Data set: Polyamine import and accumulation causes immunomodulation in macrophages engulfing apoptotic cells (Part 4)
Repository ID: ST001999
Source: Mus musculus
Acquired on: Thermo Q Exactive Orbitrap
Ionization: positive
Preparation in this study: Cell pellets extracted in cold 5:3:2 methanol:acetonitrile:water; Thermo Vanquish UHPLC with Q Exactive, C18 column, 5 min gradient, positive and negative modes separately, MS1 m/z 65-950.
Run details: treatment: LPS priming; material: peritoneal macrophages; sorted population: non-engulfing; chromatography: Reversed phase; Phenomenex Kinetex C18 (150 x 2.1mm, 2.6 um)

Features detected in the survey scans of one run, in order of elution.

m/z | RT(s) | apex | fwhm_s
131.081 | 78 | 2.7e5 | 50
211.169 | 78 | 5.9e4 | 41
119.086 | 78 | 5.7e4 | 11
355.041 | 78 | 5.6e4 | 26
173.081 | 78 | 5.3e4 | 2
156.065 | 78 | 5.0e4 | 7
73.066 | 78 | 6.9e4 | 48
639.102 | 78 | 6.1e4 | 12
68.994 | 78 | 5.6e4 | 20
136.087 | 78 | 4.8e4 | 13
156.138 | 78 | 4.0e4 | 3
137.079 | 78 | 3.8e4 | 3
154.086 | 79 | 4.9e4 | 15
447.971 | 79 | 4.2e4 | 4
130.086 | 79 | 6.1e5 | 76
84.081 | 79 | 4.1e5 | 72
331.044 | 79 | 3.9e5 | 22
160.060 | 79 | 2.5e5 | 22
148.977 | 79 | 2.4e5 | 47
158.003 | 79 | 2.3e5 | 41
82.538 | 79 | 2.2e5 | 34
84.960 | 79 | 1.9e5 | 47
150.014 | 79 | 1.4e5 | 46
120.024 | 79 | 1.3e5 | 22
353.026 | 79 | 8.7e4 | 24
152.947 | 79 | 7.3e4 | 36
358.995 | 79 | 6.5e4 | 39
153.055 | 79 | 6.1e4 | 5
107.529 | 79 | 5.9e4 | 24
114.972 | 79 | 5.8e4 | 7
255.943 | 79 | 5.8e4 | 21
159.101 | 79 | 5.7e4 | 57
186.131 | 79 | 5.1e4 | 17
142.991 | 79 | 4.4e4 | 5
122.097 | 79 | 3.7e4 | 2
90.055 | 79 | 7.8e5 | 63
344.013 | 79 | 7.4e5 | 32
102.971 | 79 | 1.7e5 | 45
129.066 | 79 | 1.6e5 | 63
189.087 | 79 | 1.5e5 | 21
112.040 | 79 | 1.3e5 | 43
129.979 | 79 | 1.2e5 | 51
691.010 | 79 | 8.7e4 | 18
104.035 | 79 | 8.7e4 | 61
283.262 | 79 | 6.3e4 | 58
113.024 | 79 | 4.9e4 | 6
188.128 | 79 | 4.5e4 | 4
175.108 | 79 | 4.1e4 | 6
124.076 | 79 | 3.7e4 | 3
349.017 | 80 | 4.6e5 | 39
354.040 | 80 | 3.9e5 | 38
175.031 | 80 | 1.9e5 | 19
708.036 | 80 | 1.1e5 | 21
247.092 | 80 | 1.0e5 | 13
101.528 | 80 | 9.8e4 | 27
117.055 | 80 | 6.7e4 | 56
370.999 | 80 | 5.4e4 | 2
151.937 | 80 | 5.0e4 | 4
137.082 | 80 | 4.9e4 | 5
175.090 | 80 | 4.9e4 | 8
135.970 | 80 | 4.5e4 | 3
213.112 | 80 | 4.3e4 | 6
139.050 | 80 | 4.1e4 | 4
166.026 | 80 | 1.0e5 | 23
470.987 | 80 | 8.3e4 | 31
176.055 | 80 | 7.8e4 | 31
197.153 | 80 | 6.6e4 | 57
91.025 | 80 | 6.3e4 | 24
82.066 | 80 | 5.2e4 | 27
139.098 | 80 | 4.1e4 | 3
173.081 | 80 | 4.1e4 | 2
145.049 | 81 | 4.7e4 | 12
235.092 | 81 | 3.9e5 | 26
227.200 | 81 | 8.0e4 | 59
178.086 | 81 | 5.2e4 | 25
104.054 | 81 | 4.0e4 | 2
99.014 | 81 | 2.1e5 | 8
113.035 | 81 | 6.1e4 | 17
86.024 | 81 | 4.4e4 | 5
120.981 | 82 | 1.2e5 | 49
358.020 | 82 | 4.8e4 | 3
303.921 | 82 | 4.2e4 | 2
69.071 | 82 | 5.2e4 | 14
118.123 | 82 | 4.3e4 | 3
110.522 | 83 | 4.2e5 | 4
159.969 | 83 | 1.4e6 | 42
131.974 | 83 | 1.1e6 | 46
363.035 | 83 | 5.0e5 | 31
177.007 | 83 | 3.4e5 | 40
180.989 | 83 | 3.0e5 | 44
638.099 | 83 | 2.2e5 | 17
152.995 | 83 | 2.0e5 | 50
170.985 | 83 | 1.9e5 | 20
351.012 | 83 | 1.8e5 | 38
93.055 | 83 | 1.5e5 | 50
115.017 | 83 | 1.4e5 | 16
130.966 | 83 | 1.3e5 | 47
200.995 | 83 | 1.2e5 | 19
192.979 | 83 | 1.1e5 | 16
148.018 | 83 | 1.1e5 | 37
